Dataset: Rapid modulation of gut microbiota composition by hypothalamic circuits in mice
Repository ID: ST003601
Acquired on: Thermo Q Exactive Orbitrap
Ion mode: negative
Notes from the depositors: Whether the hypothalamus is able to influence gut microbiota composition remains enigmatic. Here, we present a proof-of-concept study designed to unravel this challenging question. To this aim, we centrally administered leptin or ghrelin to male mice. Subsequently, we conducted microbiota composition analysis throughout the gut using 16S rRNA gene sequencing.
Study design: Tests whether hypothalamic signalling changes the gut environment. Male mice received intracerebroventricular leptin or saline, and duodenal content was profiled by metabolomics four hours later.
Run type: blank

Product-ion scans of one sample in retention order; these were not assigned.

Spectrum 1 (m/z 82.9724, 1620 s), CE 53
mz,rel_int
68.6405,100

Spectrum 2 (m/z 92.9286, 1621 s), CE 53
mz,rel_int
64.0066,49
64.1601,34
65.0145,100
67.5468,38
73.7667,34

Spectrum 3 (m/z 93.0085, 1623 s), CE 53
mz,rel_int
62.0402,43
65.0146,84
93.0100,100

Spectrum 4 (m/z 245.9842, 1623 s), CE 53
mz,rel_int
61.9883,100

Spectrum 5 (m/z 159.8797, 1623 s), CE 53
mz,rel_int
56.9615,11
58.9595,10
59.9092,11
61.9883,74
141.8695,100
159.8800,87

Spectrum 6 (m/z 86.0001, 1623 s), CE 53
mz,rel_int
53.5284,12
86.0002,100

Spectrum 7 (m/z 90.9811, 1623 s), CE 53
mz,rel_int
57.9207,84
59.8115,98
60.1413,77
63.1140,74
72.8446,100
77.0249,80
85.6199,79

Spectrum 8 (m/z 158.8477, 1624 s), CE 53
mz,rel_int
57.6841,94
105.0188,89
111.0302,100

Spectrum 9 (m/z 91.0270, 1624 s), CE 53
mz,rel_int
51.1095,89
59.7241,100
67.1296,100

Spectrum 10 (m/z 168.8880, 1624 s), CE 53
mz,rel_int
61.9883,100
91.9934,70
94.9412,61
122.8956,100

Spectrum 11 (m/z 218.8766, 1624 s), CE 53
mz,rel_int
61.9883,100
68.9960,16
91.9879,9
91.9928,14
154.9496,24
162.0366,8
172.8852,10
175.9033,10

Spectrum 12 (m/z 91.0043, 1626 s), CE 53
mz,rel_int
50.4552,83
51.2513,78
53.6076,82
72.0285,96
72.5857,98
75.9865,93
79.2774,86
84.7756,100

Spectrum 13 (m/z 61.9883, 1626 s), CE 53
mz,rel_int
61.9884,100

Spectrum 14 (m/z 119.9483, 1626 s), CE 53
mz,rel_int
61.9884,100
91.9906,3

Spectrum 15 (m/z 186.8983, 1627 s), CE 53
mz,rel_int
61.9883,100
91.9925,8
122.8958,33
168.8877,4
186.8986,6

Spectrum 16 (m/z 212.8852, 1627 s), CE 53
mz,rel_int
60.0809,12
61.9884,77
72.9141,8
91.9896,14
109.1182,12
120.9002,100
166.8930,12
184.9029,16
195.0975,11

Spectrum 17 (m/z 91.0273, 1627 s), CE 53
mz,rel_int
61.6077,85
69.5191,100
78.1364,94

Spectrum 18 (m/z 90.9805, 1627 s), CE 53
mz,rel_int
50.5676,92
53.2744,95
56.9056,85
65.9620,89
66.4194,100

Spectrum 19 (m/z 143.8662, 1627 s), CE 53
mz,rel_int
53.6209,74
61.7050,86
62.0684,100

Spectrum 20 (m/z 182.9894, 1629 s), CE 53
mz,rel_int
68.9959,100
112.9871,27

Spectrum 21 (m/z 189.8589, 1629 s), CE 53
mz,rel_int
61.9883,100
143.8665,68
161.8770,45
189.8594,7

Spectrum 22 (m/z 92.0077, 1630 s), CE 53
mz,rel_int
60.9082,100
62.9589,90

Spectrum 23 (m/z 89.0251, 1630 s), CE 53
mz,rel_int
71.0141,4
75.0189,3
78.5279,3
78.6729,3
89.0251,100

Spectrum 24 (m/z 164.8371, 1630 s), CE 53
mz,rel_int
70.9879,9
72.3876,8
83.1524,10
91.9901,18
164.8376,100

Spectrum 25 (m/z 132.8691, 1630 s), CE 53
mz,rel_int
51.1924,9
68.9959,100
132.8694,93

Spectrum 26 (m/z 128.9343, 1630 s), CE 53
mz,rel_int
76.8969,22
84.9439,100
97.6134,23
99.4232,23
115.4851,23

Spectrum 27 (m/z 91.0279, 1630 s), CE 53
mz,rel_int
51.0556,85
54.9703,68
56.0522,71
62.8971,76
66.9615,80
68.9993,79
69.0054,74
80.0592,81
82.0862,100
83.9800,74

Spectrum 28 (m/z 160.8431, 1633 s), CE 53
mz,rel_int
51.0550,3
80.8353,3
97.1970,3
160.8434,100

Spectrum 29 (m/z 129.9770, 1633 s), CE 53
mz,rel_int
60.1273,2
61.9883,100
78.3920,3
84.0514,2
90.5018,2

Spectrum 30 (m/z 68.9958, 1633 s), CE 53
mz,rel_int
50.3271,91
52.4260,94
53.4846,100
54.3176,91
55.3705,96
58.4741,99
60.4647,94
62.6077,96
62.8926,100
63.0764,92

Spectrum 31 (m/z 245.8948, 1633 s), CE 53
mz,rel_int
61.9883,100

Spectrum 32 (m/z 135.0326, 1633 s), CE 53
mz,rel_int
54.9821,11
65.0147,35
66.0099,16
74.0530,11
89.0250,18
92.0263,100
135.0327,70

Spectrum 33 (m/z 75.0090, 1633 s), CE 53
mz,rel_int
55.5991,10
60.3681,12
62.1527,12
63.5286,9
66.1027,13
67.8176,12
75.0089,100

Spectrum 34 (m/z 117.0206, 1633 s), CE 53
mz,rel_int
73.0296,100
97.0868,16
99.9270,52
117.0208,25

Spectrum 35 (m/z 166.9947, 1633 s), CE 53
mz,rel_int
68.9958,100
91.9883,24
91.9932,26
122.8698,24

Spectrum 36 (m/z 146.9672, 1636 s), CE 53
mz,rel_int
61.9883,100

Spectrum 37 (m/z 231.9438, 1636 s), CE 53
mz,rel_int
61.9883,100
91.9907,3
99.9272,7
146.9676,4

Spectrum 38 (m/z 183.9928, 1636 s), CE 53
mz,rel_int
57.9757,5
68.9959,100
69.9993,44
79.0416,4
91.9925,7
112.9875,7
113.9905,13
116.1439,5

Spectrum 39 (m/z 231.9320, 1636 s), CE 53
mz,rel_int
61.9883,100
91.9921,5
99.9269,8
146.9671,3

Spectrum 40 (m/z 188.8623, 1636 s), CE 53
mz,rel_int
60.0740,8
61.9884,100
69.8911,7
91.9918,15
142.8702,28
160.8815,11

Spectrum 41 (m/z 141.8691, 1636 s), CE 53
mz,rel_int
62.2605,87
63.4083,90
122.1215,100

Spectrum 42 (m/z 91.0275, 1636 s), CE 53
mz,rel_int
55.0441,100

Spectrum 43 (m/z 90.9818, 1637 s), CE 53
mz,rel_int
50.9169,67
66.0838,69
72.7648,75
86.4181,100
88.7472,80

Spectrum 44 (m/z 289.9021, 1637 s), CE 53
mz,rel_int
61.9884,100
72.0533,9
91.9914,21
202.8446,10
241.2224,9

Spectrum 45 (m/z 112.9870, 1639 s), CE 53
mz,rel_int
68.9958,100
112.9871,3

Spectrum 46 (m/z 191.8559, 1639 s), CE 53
mz,rel_int
61.9884,100
66.0099,6
91.9917,9
118.0758,5
145.8636,69
163.8740,42
191.8561,7

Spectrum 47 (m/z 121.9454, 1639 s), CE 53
mz,rel_int
51.3523,3
55.0663,3
61.9883,100
67.5936,3
73.7545,3

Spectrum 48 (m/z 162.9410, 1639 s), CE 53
mz,rel_int
55.6195,4
56.7476,4
61.9883,100
69.5323,4
78.6948,4
86.4583,5
134.7005,5
137.7306,4

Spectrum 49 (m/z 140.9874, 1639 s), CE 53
mz,rel_int
51.9536,68
59.1869,62
76.3370,66
84.7590,74
91.9896,100
118.2497,67
128.6034,69

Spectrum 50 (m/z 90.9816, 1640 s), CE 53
mz,rel_int
53.9161,79
56.0353,73
64.9730,100
66.9212,76
67.9610,79
72.9560,75
78.0522,83
80.0178,100
84.1063,81
88.9286,82

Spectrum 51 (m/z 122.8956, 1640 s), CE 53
mz,rel_int
56.0712,77
83.9573,97
111.9517,92
122.8960,100

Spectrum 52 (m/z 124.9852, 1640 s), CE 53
mz,rel_int
52.1622,5
61.9884,100
69.3719,6
91.9922,8
116.9569,7
119.7178,8
121.3028,6

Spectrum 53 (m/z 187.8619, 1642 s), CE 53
mz,rel_int
61.9883,100
141.8695,62
159.8801,46
187.8620,5

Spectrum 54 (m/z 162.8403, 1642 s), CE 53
mz,rel_int
50.0647,2
61.9883,61
91.9921,5
111.0550,3
161.0013,3
162.8406,100

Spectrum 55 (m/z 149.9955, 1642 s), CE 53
mz,rel_int
54.6732,26
55.2713,23
56.2892,27
62.2847,32
106.0060,30
126.2767,33
128.5216,33
132.3480,29
146.3071,30
149.9964,100

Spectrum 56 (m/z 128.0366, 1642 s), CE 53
mz,rel_int
69.0871,6
91.9875,10
91.9924,16
111.9458,7
128.0366,100

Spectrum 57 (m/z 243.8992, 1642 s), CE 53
mz,rel_int
61.9883,100
89.9267,3
232.7542,2
243.9004,5

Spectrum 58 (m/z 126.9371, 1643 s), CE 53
mz,rel_int
50.0415,14
50.0715,12
57.0888,13
82.9465,100
91.9918,41

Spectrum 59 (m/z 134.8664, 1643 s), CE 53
mz,rel_int
65.0146,26
66.0099,17
91.9923,19
92.0262,75
134.8669,100

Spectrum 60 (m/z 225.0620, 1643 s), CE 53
mz,rel_int
61.9884,100
65.0336,28
91.9925,28
104.9293,51
127.9955,27
179.0564,30

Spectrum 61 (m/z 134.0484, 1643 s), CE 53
mz,rel_int
94.5052,30
107.0376,67
108.6845,33
109.8299,34
116.3998,32
119.6805,32
134.0490,100

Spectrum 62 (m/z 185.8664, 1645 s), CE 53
mz,rel_int
61.9883,100
71.9590,7
136.8490,8
139.8739,62
157.8845,32

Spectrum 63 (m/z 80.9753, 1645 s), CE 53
mz,rel_int
50.7109,100
68.2719,94

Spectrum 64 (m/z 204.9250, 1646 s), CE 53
mz,rel_int
61.9883,100
67.0261,4
87.0649,5
91.9923,8

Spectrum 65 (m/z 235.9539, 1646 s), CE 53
mz,rel_int
57.9726,5
61.9883,100
66.0271,6
132.9276,6

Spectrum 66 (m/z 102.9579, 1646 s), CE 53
mz,rel_int
51.0793,73
62.1325,95
77.9975,88
82.1119,100

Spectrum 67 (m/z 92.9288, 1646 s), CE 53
mz,rel_int
51.2022,40
58.0914,42
65.0146,91
84.3653,43
92.9289,100

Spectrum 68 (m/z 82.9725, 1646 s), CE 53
mz,rel_int
52.9992,92
62.7182,92
68.3912,100
77.7770,92
79.5540,83

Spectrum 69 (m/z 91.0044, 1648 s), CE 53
mz,rel_int
72.8908,100
80.3022,83

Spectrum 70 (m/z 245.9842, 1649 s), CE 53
mz,rel_int
61.9883,100

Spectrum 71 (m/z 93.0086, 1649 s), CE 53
mz,rel_int
64.0067,44
65.0144,44
93.0102,100

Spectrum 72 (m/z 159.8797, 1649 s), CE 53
mz,rel_int
61.9883,63
78.9995,10
123.0459,12
141.8695,100
159.8801,54

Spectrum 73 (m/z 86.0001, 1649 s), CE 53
mz,rel_int
52.2717,11
53.2726,11
55.0799,11
55.1389,11
86.0001,100

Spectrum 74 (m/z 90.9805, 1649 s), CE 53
mz,rel_int
50.3398,87
50.5477,86
52.1721,84
62.3045,96
71.6785,100
79.9545,96

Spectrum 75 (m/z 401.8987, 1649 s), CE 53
mz,rel_int
61.9884,100
69.0637,5
91.9889,7
91.9942,7
103.0728,6
133.9876,7
151.0303,6
153.9450,6
326.2130,8

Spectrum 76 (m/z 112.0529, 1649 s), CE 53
mz,rel_int
70.5906,32
86.5334,36
92.5083,33
96.7639,33
112.0535,100

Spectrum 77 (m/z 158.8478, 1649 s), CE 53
mz,rel_int
89.1018,73
91.9881,62
91.9930,69
158.8481,100

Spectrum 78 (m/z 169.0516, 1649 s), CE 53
mz,rel_int
61.9885,100
91.9890,48
95.9937,45
109.0313,49
122.8960,88
148.8136,45

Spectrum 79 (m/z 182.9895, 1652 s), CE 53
mz,rel_int
68.9959,100
112.9871,29

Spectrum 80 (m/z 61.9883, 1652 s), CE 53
mz,rel_int
61.9884,100

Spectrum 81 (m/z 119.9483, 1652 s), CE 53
mz,rel_int
61.9884,100
91.9929,2

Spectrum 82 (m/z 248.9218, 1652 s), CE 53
mz,rel_int
61.9883,28
91.9883,19
91.9932,16
99.9267,100
165.0056,11
176.0519,12
182.2135,13

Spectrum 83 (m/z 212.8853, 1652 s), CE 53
mz,rel_int
61.9882,73
91.9903,22
120.9003,100
180.1117,14
184.9043,19

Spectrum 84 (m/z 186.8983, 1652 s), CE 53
mz,rel_int
51.9116,5
61.9883,100
64.0587,5
68.0529,5
91.9892,7
91.9942,11
122.8954,33
148.8415,5
162.1805,6

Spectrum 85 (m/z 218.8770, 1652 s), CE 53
mz,rel_int
61.9884,100
68.9959,20
91.9878,16
91.9933,15
112.9871,13
143.8249,8
154.9494,23
156.9119,8

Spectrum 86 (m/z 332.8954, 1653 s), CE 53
mz,rel_int
60.3419,10
61.9883,100
65.0150,9
76.4445,9
86.4098,10
90.1805,8
92.2247,9
143.6141,10
171.9397,9
184.7553,11

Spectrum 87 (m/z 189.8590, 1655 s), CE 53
mz,rel_int
61.9884,100
143.8665,61
161.8770,43
189.8589,7

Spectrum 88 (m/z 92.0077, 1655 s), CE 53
mz,rel_int
59.0312,87
61.1515,81
79.6020,91
89.6686,100

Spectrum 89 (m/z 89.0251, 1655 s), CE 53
mz,rel_int
59.1066,3
89.0252,100

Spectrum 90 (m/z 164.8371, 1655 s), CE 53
mz,rel_int
56.0902,10
64.6539,9
76.2094,8
83.1387,8
83.4850,8
91.9902,19
99.4940,9
144.8431,10
145.5232,10
164.8373,100

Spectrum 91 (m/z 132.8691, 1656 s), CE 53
mz,rel_int
68.9959,100
75.9406,9
91.9937,11
112.9873,12
132.8693,97

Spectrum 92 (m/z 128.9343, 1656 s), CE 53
mz,rel_int
50.9745,20
58.8146,21
61.1104,21
77.4665,25
84.9438,100
93.3739,23
118.4248,22

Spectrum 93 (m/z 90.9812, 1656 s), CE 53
mz,rel_int
57.8327,71
75.8422,100

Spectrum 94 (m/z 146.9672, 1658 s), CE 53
mz,rel_int
61.9883,100

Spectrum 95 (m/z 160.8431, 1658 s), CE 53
mz,rel_int
80.6816,3
92.8786,3
160.8434,100

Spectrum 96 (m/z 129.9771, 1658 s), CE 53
mz,rel_int
56.1941,3
61.9884,100
72.1075,3
78.7225,3
109.0019,4
118.7019,3

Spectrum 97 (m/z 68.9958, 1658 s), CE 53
mz,rel_int
55.7223,95
63.9220,95
64.3488,100

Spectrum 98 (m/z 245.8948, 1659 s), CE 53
mz,rel_int
61.9883,100

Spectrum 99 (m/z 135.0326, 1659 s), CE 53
mz,rel_int
65.0146,47
66.0096,16
89.0254,14
91.9895,14
92.0264,100
135.0327,69

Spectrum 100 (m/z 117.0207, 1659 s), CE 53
mz,rel_int
73.0297,100
99.9271,61
117.0212,19

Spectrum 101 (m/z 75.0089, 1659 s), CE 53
mz,rel_int
54.1424,15
62.4705,17
75.0090,100

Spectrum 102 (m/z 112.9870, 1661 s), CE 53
mz,rel_int
68.9958,100
112.9867,4

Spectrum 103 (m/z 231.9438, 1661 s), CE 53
mz,rel_int
61.9884,100
91.9912,3
99.9272,8
146.9676,4

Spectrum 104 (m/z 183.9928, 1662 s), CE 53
mz,rel_int
67.0209,4
68.9958,100
69.9074,5
69.9992,53
71.0732,4
77.0308,4
82.0266,4
91.9912,11
112.9872,12
113.9906,14

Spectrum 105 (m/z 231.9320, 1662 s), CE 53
mz,rel_int
61.9883,100
91.9931,3
99.9268,7
146.9675,4

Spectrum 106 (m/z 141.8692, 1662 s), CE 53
mz,rel_int
77.0309,56
91.9880,82
91.9933,100
99.9269,72

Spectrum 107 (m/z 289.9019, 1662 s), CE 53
mz,rel_int
59.8578,7
60.4522,6
61.9883,100
71.8054,8
77.4559,7
79.5458,7
86.0530,7
87.0129,7
193.3668,9
252.3347,10

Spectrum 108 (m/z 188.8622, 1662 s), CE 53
mz,rel_int
61.9884,100
85.8721,10
100.9779,10
124.8926,15
142.8699,38

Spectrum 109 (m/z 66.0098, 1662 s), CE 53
mz,rel_int
60.5043,3
66.0098,100

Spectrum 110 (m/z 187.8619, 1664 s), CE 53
mz,rel_int
61.9883,100
141.8694,62
159.8801,41
187.8619,6

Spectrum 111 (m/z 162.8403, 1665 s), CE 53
mz,rel_int
61.9884,73
88.9728,3
91.9930,4
162.8405,100

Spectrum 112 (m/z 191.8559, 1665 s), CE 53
mz,rel_int
59.0270,4
61.9883,100
66.0100,5
127.9500,5
145.8636,48
163.8741,29

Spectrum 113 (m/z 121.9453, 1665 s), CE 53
mz,rel_int
58.2276,3
61.9884,100
62.3726,2
71.7596,3
82.6761,3
88.8041,3
91.9892,4
110.4076,3
115.1200,3
120.3117,3

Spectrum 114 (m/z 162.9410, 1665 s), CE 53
mz,rel_int
54.9158,4
61.9883,100
91.9932,4

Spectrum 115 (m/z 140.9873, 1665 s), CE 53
mz,rel_int
51.4943,68
62.2881,81
65.8879,93
86.2251,100
126.6666,92

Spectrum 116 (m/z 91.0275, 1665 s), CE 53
mz,rel_int
56.9049,82
64.4429,100

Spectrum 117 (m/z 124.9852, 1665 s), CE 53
mz,rel_int
61.9884,100
66.9901,5
91.9926,7
95.1207,5

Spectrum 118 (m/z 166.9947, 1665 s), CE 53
mz,rel_int
68.9959,100
91.9905,52
99.0378,29
118.8452,28
128.8404,30
